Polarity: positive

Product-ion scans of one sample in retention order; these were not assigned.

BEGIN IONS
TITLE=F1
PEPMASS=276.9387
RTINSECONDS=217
91.0548 31
97.9942 33
100.9937 31
119.0831 32
123.0107 34
123.0907 32
134.9429 100
152.9541 58
161.1176 32
162.9408 31
164.0383 35
165.9812 34
170.9691 32
176.0681 33
182.0304 37
183.0683 33
183.8986 31
193.0067 37
194.9162 67
195.9207 33
204.1819 31
211.0840 31
213.9240 59
214.9329 33
221.9242 35
232.8472 33
238.0692 33
268.8750 32
END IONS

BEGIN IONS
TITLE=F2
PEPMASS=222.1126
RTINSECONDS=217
96.9372 47
112.9313 61
113.0963 59
115.0689 51
116.9307 51
117.9288 49
121.0497 63
121.0935 70
122.9507 57
134.9427 71
137.0650 50
139.0128 50
140.0024 52
140.9152 53
141.9566 53
147.9320 55
153.0712 49
155.9258 65
158.9683 100
160.0482 47
176.9787 54
187.0208 65
194.0116 58
194.9108 52
194.9914 49
198.0512 48
211.0323 66
212.9302 60
END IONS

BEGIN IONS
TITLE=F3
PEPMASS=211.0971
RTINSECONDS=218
97.9604 66
106.9664 84
107.0768 44
115.9716 84
122.9477 46
124.0393 43
124.9734 86
128.0363 40
128.9884 56
129.0314 38
133.9818 91
134.9437 100
134.9760 42
135.1009 40
139.0098 65
142.9859 55
148.0046 42
149.0718 42
152.9523 46
158.9691 72
163.9658 41
167.0258 76
171.9663 38
175.0265 51
176.9830 57
179.0009 38
191.0761 38
205.0759 47
END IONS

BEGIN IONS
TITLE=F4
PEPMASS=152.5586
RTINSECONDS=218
97.9706 12
97.9923 13
110.0065 13
113.9615 10
116.9322 27
120.0598 15
122.0173 16
124.0171 12
128.9861 14
134.9406 44
136.1086 31
136.9392 14
137.1489 13
138.9025 12
138.9889 18
139.0088 100
142.9995 13
END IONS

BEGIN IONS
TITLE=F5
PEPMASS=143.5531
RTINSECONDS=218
88.9534 13
97.9708 54
97.9923 46
101.9500 52
104.0092 80
104.0282 46
106.9676 48
111.9815 50
113.9976 22
115.9716 40
116.9294 15
116.9703 40
122.0213 100
124.9734 51
124.9964 12
126.9061 5
131.9687 45
133.0202 41
134.9407 80
135.9373 27
139.0070 73
END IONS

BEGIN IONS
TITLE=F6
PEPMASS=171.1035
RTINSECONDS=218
90.9068 18
106.9635 34
116.9324 100
117.9344 27
118.9155 21
124.9743 39
128.0611 23
128.9613 25
129.0201 24
134.9468 78
136.9439 14
138.9565 32
139.0083 29
140.9341 23
142.9865 38
145.9561 25
146.9774 29
150.9536 29
152.9553 49
154.9532 38
157.0262 11
END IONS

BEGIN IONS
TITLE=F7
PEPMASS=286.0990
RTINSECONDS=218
106.0639 31
114.9707 35
122.0920 34
125.0521 34
129.0223 34
132.9995 45
137.9542 33
144.9624 34
158.0779 39
166.1043 38
185.9175 34
188.9883 32
191.0238 31
193.1211 33
201.0403 39
209.0506 82
209.2378 33
214.9621 38
227.0640 73
227.8829 33
234.9168 40
234.9626 33
242.9084 31
245.0670 100
246.1731 34
247.0576 31
260.9261 60
262.2042 36
END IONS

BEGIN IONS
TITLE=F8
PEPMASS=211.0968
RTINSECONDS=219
88.9554 29
97.9609 60
106.9656 23
109.0712 23
115.9666 26
116.9314 47
121.0300 27
122.9710 32
124.9750 43
127.9553 29
128.9884 37
130.0416 28
133.9827 75
134.9455 24
134.9830 30
138.0407 24
140.9604 50
143.0257 29
143.9912 26
154.0182 25
156.9742 37
158.9723 100
159.1205 30
168.9701 59
176.9816 45
188.0347 29
198.0519 36
200.9219 24
END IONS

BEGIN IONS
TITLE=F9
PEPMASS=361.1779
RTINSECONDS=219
96.0847 39
151.1126 45
156.0775 39
158.0454 38
167.0316 41
177.0889 40
191.0761 45
204.0626 100
204.9419 41
205.0747 49
209.0543 38
230.9268 39
233.1024 42
234.9352 42
235.1335 38
236.0713 38
237.0508 44
247.9969 38
250.9769 44
252.0342 44
269.9137 39
270.0478 50
288.8894 43
310.8995 42
318.9021 38
327.0359 42
327.1236 38
361.1771 77
END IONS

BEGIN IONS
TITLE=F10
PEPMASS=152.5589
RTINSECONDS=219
97.9962 26
110.9876 9
111.0086 22
115.9823 13
116.9319 100
123.0152 21
123.0461 20
124.0171 14
124.9987 18
128.9861 19
129.0246 20
132.0464 15
134.9466 48
135.1068 19
135.9443 18
136.1055 33
137.1114 15
139.0095 28
144.0462 16
150.1332 14
END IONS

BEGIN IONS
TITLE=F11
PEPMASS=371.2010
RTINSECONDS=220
122.0638 12
137.0254 13
139.1137 14
151.0852 12
209.1083 24
211.1046 15
213.0638 12
218.0368 12
231.0635 12
239.0990 13
243.0697 12
269.9268 23
271.1474 35
272.1503 25
292.8606 14
293.0870 15
294.9029 14
309.8919 17
309.9199 15
313.1586 15
316.9206 16
317.0305 13
324.4009 14
327.1344 13
351.1626 13
354.8899 38
355.1344 25
371.1989 100
END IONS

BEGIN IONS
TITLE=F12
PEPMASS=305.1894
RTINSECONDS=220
95.0885 25
97.0960 16
106.0680 16
109.1045 16
121.0899 21
124.0749 23
133.0615 17
134.9414 24
138.0918 34
149.1107 17
159.1192 21
160.0583 20
172.1161 16
173.1202 17
180.1033 100
203.1311 17
205.9975 18
209.0440 16
218.1749 17
224.8929 17
227.0573 16
228.0466 18
233.0507 17
238.8775 18
238.9052 16
252.8849 20
263.0136 17
275.1309 17
END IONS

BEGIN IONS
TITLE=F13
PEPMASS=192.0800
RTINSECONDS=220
96.9803 41
104.0099 44
105.9676 29
108.0344 53
108.0551 42
113.0307 35
113.9636 54
116.9310 45
123.9595 38
134.9437 100
135.0107 20
140.0236 45
142.9305 40
143.0875 61
145.9802 25
154.0108 38
157.9628 35
157.9828 59
158.0729 38
162.0916 43
163.9720 58
168.0826 38
168.9248 23
169.9040 44
172.0300 32
175.0291 27
179.0861 50
185.0501 48
END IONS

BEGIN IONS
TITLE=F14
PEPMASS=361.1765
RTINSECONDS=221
112.9905 53
119.0871 50
144.0844 50
156.0825 50
163.1474 51
170.0537 55
170.9744 51
175.0818 73
180.1022 47
181.0972 47
192.9569 48
204.0637 100
207.0757 53
211.0728 47
253.1381 55
256.8914 47
259.9211 56
260.9102 50
262.9082 73
265.8681 55
284.8800 56
299.9220 59
301.1157 83
314.1244 58
316.2266 50
329.8831 59
356.0914 80
361.1782 77
END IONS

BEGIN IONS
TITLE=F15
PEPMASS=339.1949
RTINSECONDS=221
126.0965 9
132.0487 10
132.9651 8
136.0208 9
136.0763 53
137.0777 20
152.0731 10
164.0732 100
165.0740 28
166.0843 8
170.0363 8
173.0443 8
180.1139 9
182.0797 11
192.0788 9
205.0246 8
209.1342 8
210.0447 15
224.9228 8
236.9987 8
260.8974 13
262.9276 16
275.1375 8
276.9076 10
278.9030 19
292.9088 8
330.3929 9
333.0607 8
END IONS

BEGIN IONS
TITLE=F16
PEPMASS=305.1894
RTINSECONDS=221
97.9903 21
106.0659 12
108.0817 27
120.0829 29
121.0894 11
124.0761 41
138.0910 29
148.0797 15
150.9756 13
153.0564 11
162.0207 11
162.0935 14
166.0889 12
175.0160 11
178.0144 13
180.1038 100
181.1058 21
184.1119 12
192.0334 12
200.9557 11
204.8736 12
212.0664 13
243.1411 12
245.1379 12
245.1700 20
247.8966 13
263.9124 28
265.9038 12
END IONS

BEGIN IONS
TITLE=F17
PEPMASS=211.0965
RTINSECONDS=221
88.9534 23
97.9608 23
106.9676 30
110.9771 26
115.9708 44
118.9351 27
120.0991 27
122.0568 26
124.0570 26
125.0409 25
125.9764 30
133.9800 43
134.9451 27
137.0650 30
140.9654 29
142.9847 100
148.9722 24
154.0651 24
158.9734 23
161.9573 24
164.9700 24
173.9556 24
174.0250 26
176.9819 43
193.9534 27
194.9142 25
196.0851 22
197.0561 26
END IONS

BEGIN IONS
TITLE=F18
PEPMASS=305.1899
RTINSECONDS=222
96.0808 7
108.0811 29
120.0823 16
121.0851 7
122.0991 14
124.0782 18
131.0535 7
132.0830 7
138.0941 32
144.0796 10
152.0265 8
162.0952 10
163.1169 8
165.0390 7
167.0952 13
180.1035 100
181.1101 16
193.0454 7
195.9096 7
203.9160 8
205.9232 7
214.0847 7
214.1575 7
216.9235 10
219.1078 8
224.1117 7
245.1680 20
263.9077 8
END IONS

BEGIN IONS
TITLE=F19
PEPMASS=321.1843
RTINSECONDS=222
108.0827 44
121.0869 27
124.0765 48
138.0922 52
150.0582 25
168.1029 44
180.1035 37
182.9983 25
194.9108 27
196.1000 54
198.0992 34
200.9472 26
216.1055 31
217.1148 27
230.1229 44
232.1012 100
233.1086 54
244.1371 54
246.1136 28
256.1010 25
262.1397 38
267.0148 25
269.9245 30
282.0801 28
290.8997 47
296.9213 34
304.1486 30
314.9220 28
END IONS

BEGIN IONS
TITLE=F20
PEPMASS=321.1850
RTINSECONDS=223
108.0823 73
121.1066 12
122.0637 12
123.0681 14
138.0919 26
150.0909 14
160.0533 12
168.1050 25
180.1028 100
182.1244 12
183.0899 12
186.0939 15
190.9743 15
196.1004 42
202.1244 15
206.0460 12
212.1120 22
230.1138 14
232.0976 62
233.9083 13
233.9387 12
234.1183 12
243.1223 14
244.1325 22
245.1684 16
246.1170 24
275.1256 15
289.1299 17
END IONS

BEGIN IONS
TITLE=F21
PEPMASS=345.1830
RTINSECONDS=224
117.0715 56
120.0838 70
130.0696 52
148.1111 58
174.0457 64
181.1052 51
182.0304 54
191.0348 52
196.8634 52
202.0999 68
205.0645 61
214.0614 63
233.9387 63
234.1031 65
239.9460 65
244.0916 51
247.2641 61
248.1056 100
249.9533 57
258.9114 50
260.9199 51
262.9814 54
263.0743 51
267.0506 53
273.1670 87
278.8871 57
301.0552 63
326.1669 58
END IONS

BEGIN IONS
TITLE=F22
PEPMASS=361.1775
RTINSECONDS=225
120.0838 32
126.0913 32
148.0762 47
168.1575 32
180.0996 34
188.9144 33
204.0656 100
206.0460 52
211.1017 36
222.0280 32
223.0404 37
224.9019 32
227.8904 37
230.9299 34
232.9687 33
246.1450 35
253.7464 32
256.8849 48
260.9135 32
283.0001 33
286.1997 35
290.8987 56
300.9258 33
302.8987 40
317.9241 32
321.0509 34
338.9098 54
361.1786 97
END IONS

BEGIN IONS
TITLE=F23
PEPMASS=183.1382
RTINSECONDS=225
88.9531 42
97.9371 48
97.9597 75
100.9397 37
101.9532 54
106.9615 47
115.9701 100
116.9324 39
118.0490 39
118.9416 39
120.9468 39
121.9403 38
124.9764 46
133.9790 91
136.0744 69
136.9454 44
137.9472 51
140.9579 41
141.0712 38
142.9843 95
146.9991 39
151.9554 55
156.0128 38
169.8920 41
172.9710 51
176.9088 48
176.9830 39
178.0144 47
END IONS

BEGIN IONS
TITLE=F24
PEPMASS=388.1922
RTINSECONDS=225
95.0633 20
112.0884 50
131.0284 21
133.0656 49
134.0700 27
138.0150 21
151.0392 18
173.0632 19
191.0698 100
192.0727 19
194.9164 19
211.0641 22
222.9482 21
247.9781 19
252.9070 21
263.8884 18
276.8965 20
280.0982 19
295.8859 21
301.0156 18
309.1342 28
316.9029 18
330.9539 20
346.8830 18
353.1513 43
359.8719 20
372.1775 28
388.1920 32
END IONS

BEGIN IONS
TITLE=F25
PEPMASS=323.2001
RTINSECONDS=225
95.0866 22
108.0811 90
109.0650 19
120.0824 22
124.0753 50
131.9755 21
138.0956 33
150.0972 19
150.1307 18
156.1059 29
165.0688 18
166.0879 35
168.1038 62
180.1031 100
182.1175 21
196.1003 31
197.1036 18
198.1332 19
202.9609 18
225.8969 20
229.1389 26
245.1704 18
262.1590 29
278.1331 18
278.1763 18
288.1457 20
292.9457 18
294.8940 20
END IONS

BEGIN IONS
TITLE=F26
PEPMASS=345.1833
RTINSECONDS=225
110.0712 50
115.0860 58
134.9391 51
135.1125 52
143.0709 51
147.0458 52
153.9762 57
156.0352 57
165.0620 61
170.9901 60
178.1126 60
182.1109 50
185.0258 61
191.0376 50
211.1393 58
216.0213 56
225.0332 56
225.1228 58
249.0856 50
258.0475 53
260.9118 55
278.0668 52
288.8724 66
292.1322 50
295.0273 55
300.9707 57
323.8921 58
327.1727 100
END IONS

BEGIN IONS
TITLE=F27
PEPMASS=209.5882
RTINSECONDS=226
88.9548 37
94.0106 29
97.9604 34
107.9641 32
108.0820 33
111.0128 29
112.0047 30
115.9737 35
116.9316 44
122.9505 52
124.9778 37
125.9372 30
127.9440 35
131.9801 30
133.9822 41
138.9618 59
140.9624 51
149.0767 29
158.9702 56
166.0171 30
174.0246 61
174.9934 37
175.9651 29
176.9807 100
186.9754 32
192.0339 75
194.9099 43
200.1440 29
END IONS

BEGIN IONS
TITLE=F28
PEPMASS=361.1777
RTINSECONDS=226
95.0846 27
127.0070 31
148.0724 35
149.0776 25
160.0747 25
197.0365 26
201.1222 25
201.1448 23
204.0664 100
212.0975 32
218.1367 29
221.0268 25
222.0576 26
223.0225 23
232.9292 29
239.0942 42
243.1721 28
243.8802 25
249.0793 24
260.1008 24
268.9174 32
278.9880 25
289.8938 27
292.0744 25
302.9003 37
310.8806 26
336.8780 26
361.1826 32
END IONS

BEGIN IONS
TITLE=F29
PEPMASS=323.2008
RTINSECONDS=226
108.0806 72
109.0863 10
110.0962 16
124.0752 37
138.0925 26
150.0939 14
156.0402 10
157.1135 11
162.0924 15
166.0889 19
168.1038 38
180.1026 100
182.1244 10
185.0366 13
187.1341 10
195.9625 13
196.0966 16
204.0312 10
217.1062 10
218.9782 12
232.1513 10
238.9113 10
245.1690 23
255.1242 11
255.8845 10
256.9393 12
263.9376 13
282.9900 10
END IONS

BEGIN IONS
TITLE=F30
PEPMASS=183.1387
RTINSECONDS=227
88.9524 56
90.0228 48
97.9609 61
97.9936 72
114.9622 44
115.9845 40
122.9514 100
124.9758 50
129.9485 46
133.9805 93
134.9437 50
135.8491 38
135.9628 45
137.0813 44
141.9827 43
142.9831 45
147.0136 44
148.9625 37
150.9585 43
155.9830 45
156.9741 37
158.9692 94
159.9979 44
164.9725 43
167.9227 49
170.9640 41
174.9949 47
176.9858 67
END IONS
